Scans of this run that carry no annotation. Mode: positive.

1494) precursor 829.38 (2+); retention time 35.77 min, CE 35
820.42(100)|1013.51(73)|866.49(59)|811.85(54)|1145.51(37)|1126.59(31)|1330.65(31)|737.39(30)|496.30(24)|628.23(24)

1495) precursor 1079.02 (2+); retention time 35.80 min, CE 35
1193.52(100)|964.53(60)|1175.53(16)|1680.74(12)|1176.55(9)|963.93(9)|1061.66(9)|1041.52(7)|946.54(6)|1063.66(5)

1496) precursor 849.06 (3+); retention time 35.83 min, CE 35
831.37(100)|978.35(74)|837.56(59)|1043.23(34)|1078.38(23)|1042.49(21)|1135.80(21)|840.10(20)|757.45(19)|927.47(19)

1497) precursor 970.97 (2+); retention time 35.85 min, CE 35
904.96(100)|896.28(77)|1120.57(60)|878.55(59)|839.76(57)|848.47(46)|953.75(43)|950.42(40)|952.51(38)|1063.61(26)

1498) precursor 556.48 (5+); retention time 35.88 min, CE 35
642.70(100)|624.53(91)|580.89(58)|695.94(54)|667.53(33)|625.26(33)|658.09(29)|454.98(26)|870.71(22)|696.63(22)

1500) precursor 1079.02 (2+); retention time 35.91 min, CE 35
1193.72(100)|964.49(77)|1175.48(15)|1680.64(14)|1061.64(11)|1193.04(11)|1176.50(9)|1041.60(8)|1063.65(6)|1060.81(6)

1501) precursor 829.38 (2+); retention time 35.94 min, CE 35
820.50(100)|1013.62(65)|866.47(52)|811.88(50)|1145.53(34)|1126.67(30)|737.48(27)|496.28(26)|1330.69(25)|628.24(22)

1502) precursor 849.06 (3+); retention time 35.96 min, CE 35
837.66(100)|830.82(97)|831.69(95)|978.73(82)|977.96(71)|839.98(60)|1043.26(53)|1135.62(49)|1042.54(41)|927.58(37)

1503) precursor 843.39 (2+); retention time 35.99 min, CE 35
824.71(100)|825.63(85)|833.70(43)|834.51(36)|1041.50(27)|894.52(24)|816.28(24)|831.74(18)|826.66(16)|387.36(15)

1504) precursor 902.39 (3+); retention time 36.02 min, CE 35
884.20(100)|883.31(54)|885.07(44)|888.03(40)|751.41(35)|886.95(35)|880.46(31)|876.02(27)|878.26(24)|1012.17(23)

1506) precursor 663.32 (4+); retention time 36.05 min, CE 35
872.16(100)|806.45(97)|807.11(73)|454.97(52)|520.51(42)|581.99(41)|908.63(40)|636.39(39)|726.33(35)|797.74(32)

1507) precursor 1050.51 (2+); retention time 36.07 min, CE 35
1193.50(100)|907.50(93)|1175.48(28)|1176.60(16)|1033.40(13)|1680.68(11)|1032.52(11)|889.49(10)|1006.50(6)|931.83(5)

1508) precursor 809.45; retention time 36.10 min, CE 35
737.48(100)|595.42(47)|369.21(37)|711.56(32)|710.47(27)|441.16(23)|781.61(22)|694.48(22)|791.75(18)|792.54(18)

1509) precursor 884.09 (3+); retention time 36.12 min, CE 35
865.71(100)|866.65(94)|749.44(77)|1196.42(71)|1252.93(66)|1113.82(65)|1132.63(64)|1187.31(59)|858.06(57)|1072.38(51)

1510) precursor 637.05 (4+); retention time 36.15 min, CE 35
695.57(100)|618.69(100)|652.50(73)|619.47(70)|623.69(49)|608.63(44)|757.28(42)|628.09(39)|568.12(31)|718.95(29)

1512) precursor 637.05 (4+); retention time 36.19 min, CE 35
619.35(100)|652.38(96)|695.51(96)|618.50(86)|623.93(53)|719.06(51)|608.52(44)|444.12(33)|689.48(28)|628.46(26)

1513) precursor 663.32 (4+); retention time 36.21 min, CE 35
806.53(100)|645.19(86)|872.11(62)|646.33(41)|908.50(40)|635.95(34)|581.84(29)|520.37(27)|454.79(27)|726.70(24)

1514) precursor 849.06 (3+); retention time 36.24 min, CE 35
831.26(100)|978.33(93)|837.54(93)|1042.88(65)|927.82(42)|1078.35(29)|839.79(27)|832.24(26)|1135.11(22)|1135.83(21)

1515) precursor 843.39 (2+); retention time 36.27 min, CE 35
824.66(100)|825.45(58)|834.32(47)|826.16(41)|1013.58(27)|833.55(20)|720.97(17)|803.07(17)|656.07(16)|815.54(15)

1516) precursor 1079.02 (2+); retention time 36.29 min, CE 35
1193.54(100)|964.71(63)|1061.40(23)|1175.57(17)|964.06(15)|1680.76(11)|1176.44(9)|1060.38(8)|946.46(7)|1063.61(6)

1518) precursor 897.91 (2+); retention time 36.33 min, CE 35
777.50(100)|690.42(38)|1000.50(37)|880.23(24)|447.34(23)|1018.38(19)|1330.54(18)|633.43(14)|1087.43(13)|1003.62(13)

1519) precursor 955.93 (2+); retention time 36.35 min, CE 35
890.13(100)|1778.83(16)|881.22(9)|1779.87(7)|749.38(3)|1360.54(3)|1030.43(3)|1790.81(2)|419.25(2)|761.51(2)

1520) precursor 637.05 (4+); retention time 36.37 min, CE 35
695.43(100)|652.49(58)|624.09(53)|618.66(44)|619.43(44)|689.46(44)|719.14(32)|757.19(30)|569.71(27)|444.31(19)

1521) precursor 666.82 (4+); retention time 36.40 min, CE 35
595.39(100)|649.42(80)|813.08(62)|648.52(57)|813.72(28)|650.69(24)|657.79(23)|631.13(23)|369.48(17)|645.04(17)

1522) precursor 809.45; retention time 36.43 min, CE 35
737.48(100)|595.44(52)|711.47(38)|369.21(36)|791.36(30)|692.13(29)|710.40(28)|792.50(27)|781.49(24)|694.49(23)

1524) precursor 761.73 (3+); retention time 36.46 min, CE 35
1069.27(100)|750.36(80)|961.61(48)|1060.38(44)|1012.71(28)|605.53(27)|653.14(25)|744.44(22)|1004.20(18)|749.70(17)

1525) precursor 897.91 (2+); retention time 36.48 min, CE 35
777.46(100)|1000.43(46)|690.49(39)|880.21(29)|447.30(22)|1018.44(16)|1330.51(16)|1003.62(15)|633.49(13)|1087.46(11)

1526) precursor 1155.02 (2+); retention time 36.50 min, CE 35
964.55(100)|1345.51(89)|1327.55(25)|1328.64(20)|1137.53(19)|1832.79(11)|1246.42(9)|1264.68(8)|1063.55(7)|1117.51(7)

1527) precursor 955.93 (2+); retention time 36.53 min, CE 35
890.13(100)|1778.82(17)|1779.90(9)|881.18(9)|938.43(3)|749.51(2)|1790.77(2)|1360.47(2)|1030.45(2)|419.34(2)

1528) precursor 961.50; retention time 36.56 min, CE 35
943.46(100)|846.58(71)|702.16(68)|685.24(60)|933.57(48)|944.52(45)|798.36(39)|667.34(34)|684.48(31)|860.58(31)

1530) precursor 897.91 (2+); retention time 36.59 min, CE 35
777.42(100)|1000.41(42)|690.43(37)|879.87(23)|447.29(22)|1018.48(17)|1330.56(15)|880.56(12)|633.42(12)|1003.61(11)

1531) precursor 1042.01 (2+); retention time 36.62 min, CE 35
997.83(100)|1024.75(50)|991.51(41)|1120.63(41)|988.98(40)|878.50(33)|905.18(32)|1205.57(32)|962.38(26)|953.61(21)

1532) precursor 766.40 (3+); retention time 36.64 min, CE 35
754.95(100)|975.60(49)|748.27(31)|605.39(30)|749.06(28)|1069.01(24)|596.55(24)|662.05(23)|1060.38(22)|652.79(18)

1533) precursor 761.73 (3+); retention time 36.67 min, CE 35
749.94(100)|1069.31(77)|741.13(44)|961.40(42)|1060.78(39)|743.51(37)|744.47(34)|750.68(26)|1003.80(24)|653.55(22)

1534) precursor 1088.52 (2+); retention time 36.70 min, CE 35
529.38(100)|1070.45(87)|816.40(82)|929.50(64)|931.01(63)|1647.62(49)|1071.43(48)|1456.63(46)|701.34(43)|1648.65(38)

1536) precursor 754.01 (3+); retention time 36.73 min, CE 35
835.71(100)|900.21(79)|742.30(78)|711.58(38)|785.18(33)|992.75(28)|935.69(23)|444.14(18)|736.58(15)|373.14(15)

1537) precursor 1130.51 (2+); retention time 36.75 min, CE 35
1173.61(100)|1113.20(97)|1421.76(65)|1036.57(55)|850.51(53)|1320.68(53)|1112.54(49)|835.69(38)|965.53(38)|1669.74(36)

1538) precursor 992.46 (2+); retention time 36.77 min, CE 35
1173.60(100)|974.87(98)|835.64(78)|1036.63(64)|975.73(58)|1421.70(56)|965.64(55)|1174.67(54)|1320.58(51)|850.50(50)

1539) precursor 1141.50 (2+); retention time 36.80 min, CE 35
1124.36(100)|1069.23(41)|1123.50(36)|850.49(26)|1432.64(26)|1060.31(23)|1068.51(21)|1077.99(19)|1111.66(19)|1110.78(17)

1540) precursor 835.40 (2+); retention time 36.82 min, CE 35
817.56(100)|1036.50(80)|1173.63(66)|711.62(65)|816.46(60)|965.53(51)|587.48(40)|813.76(32)|1174.69(31)|1025.61(31)

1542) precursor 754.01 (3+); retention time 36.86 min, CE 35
835.66(100)|742.26(89)|900.21(81)|711.39(32)|992.77(29)|784.97(28)|444.16(18)|373.13(16)|736.62(16)|935.42(14)

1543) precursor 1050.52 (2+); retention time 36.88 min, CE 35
1207.54(100)|893.50(93)|875.49(42)|1033.13(35)|1189.50(31)|1190.59(31)|1032.43(18)|876.50(15)|1006.57(9)|1694.67(8)

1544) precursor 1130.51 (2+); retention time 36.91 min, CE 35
1173.64(100)|1113.24(94)|1112.54(57)|1421.72(56)|850.49(49)|1036.66(38)|1320.81(38)|1669.80(36)|965.44(31)|835.72(31)

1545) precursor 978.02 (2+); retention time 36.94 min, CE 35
921.80(100)|913.44(23)|961.42(16)|1744.92(16)|1745.93(15)|960.61(15)|1106.63(10)|750.54(10)|864.79(10)|873.34(8)

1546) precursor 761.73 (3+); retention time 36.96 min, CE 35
750.10(100)|1069.58(57)|961.46(54)|744.40(43)|1068.94(41)|743.46(40)|653.05(34)|1060.82(32)|605.54(28)|741.48(22)

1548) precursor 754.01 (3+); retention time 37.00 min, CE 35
742.31(100)|835.46(80)|899.98(60)|711.57(43)|785.13(38)|836.11(36)|900.63(35)|992.82(32)|935.70(29)|444.17(21)

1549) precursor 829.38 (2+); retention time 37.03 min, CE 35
820.46(100)|1013.58(75)|866.49(56)|811.88(47)|1145.56(33)|1126.66(31)|628.23(29)|496.34(26)|1330.61(26)|737.56(25)

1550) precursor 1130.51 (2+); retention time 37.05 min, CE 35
1173.62(100)|1112.53(91)|1113.13(86)|1421.70(72)|1036.48(58)|850.49(55)|1320.67(51)|1568.75(46)|835.69(44)|1174.66(40)

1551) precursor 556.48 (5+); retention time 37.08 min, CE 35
624.65(100)|642.76(71)|580.97(62)|696.28(44)|667.48(32)|657.58(26)|539.09(22)|870.80(20)|790.78(18)|695.67(18)

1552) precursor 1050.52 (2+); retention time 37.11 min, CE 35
1207.54(100)|893.48(90)|875.51(61)|1033.29(61)|1032.42(38)|1189.55(35)|1190.58(26)|1193.64(24)|876.49(19)|1694.76(15)

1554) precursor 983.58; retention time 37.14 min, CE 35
625.21(100)|496.19(84)|738.28(44)|397.06(43)|468.16(20)|488.33(11)|965.61(9)|369.10(8)|342.24(8)|359.32(7)

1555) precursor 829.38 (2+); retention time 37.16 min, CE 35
820.48(100)|1013.52(69)|866.51(52)|811.84(52)|1145.58(31)|1126.55(30)|1330.68(26)|737.36(26)|496.26(25)|628.30(23)

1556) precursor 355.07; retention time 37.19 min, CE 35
267.06(100)|284.87(15)|337.10(8)|339.04(4)|336.21(2)|298.14(2)|327.25(2)|269.11(1)|337.97(1)

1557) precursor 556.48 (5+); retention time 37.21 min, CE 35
642.71(100)|624.36(75)|695.92(65)|625.00(54)|580.86(51)|667.53(42)|696.56(33)|658.11(31)|538.19(27)|790.75(27)

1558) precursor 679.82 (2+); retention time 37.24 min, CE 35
565.90(100)|789.49(91)|902.60(56)|566.64(56)|1017.68(44)|1130.69(42)|702.43(39)|670.76(34)|790.52(34)|539.40(32)

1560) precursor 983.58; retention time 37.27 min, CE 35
625.27(100)|496.21(85)|397.05(43)|738.28(41)|468.13(18)|488.39(12)|965.61(10)|342.15(9)|369.05(8)|359.36(7)

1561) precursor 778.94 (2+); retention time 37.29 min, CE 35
1017.60(100)|902.54(69)|1130.72(54)|702.45(46)|622.54(28)|539.43(26)|678.95(24)|1243.67(22)|1018.77(20)|655.42(15)

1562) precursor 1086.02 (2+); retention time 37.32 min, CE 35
1207.45(100)|964.44(99)|1189.59(25)|1190.57(13)|1694.77(12)|946.57(8)|1048.64(8)|1068.13(7)|1068.74(5)|1278.53(5)

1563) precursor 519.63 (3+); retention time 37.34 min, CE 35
679.11(100)|622.53(46)|501.11(46)|510.38(35)|497.11(31)|502.05(20)|565.88(17)|509.44(10)|673.81(9)|173.10(8)

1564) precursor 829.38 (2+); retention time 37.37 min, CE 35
820.42(100)|1013.51(69)|866.46(48)|811.78(48)|1145.52(31)|1126.60(28)|737.50(26)|628.17(25)|775.22(24)|1330.64(23)

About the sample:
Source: Homo sapiens
MS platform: Thermo LTQ XL
Run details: method: gel loaded with 2ug_Protein; material: sweat; treatment: exercise on treadmill; fraction: gel slice C; chromatography: Reversed phase; Easy-Spray PepMap 50µm x 150µm, 100Å, 2µm
Project: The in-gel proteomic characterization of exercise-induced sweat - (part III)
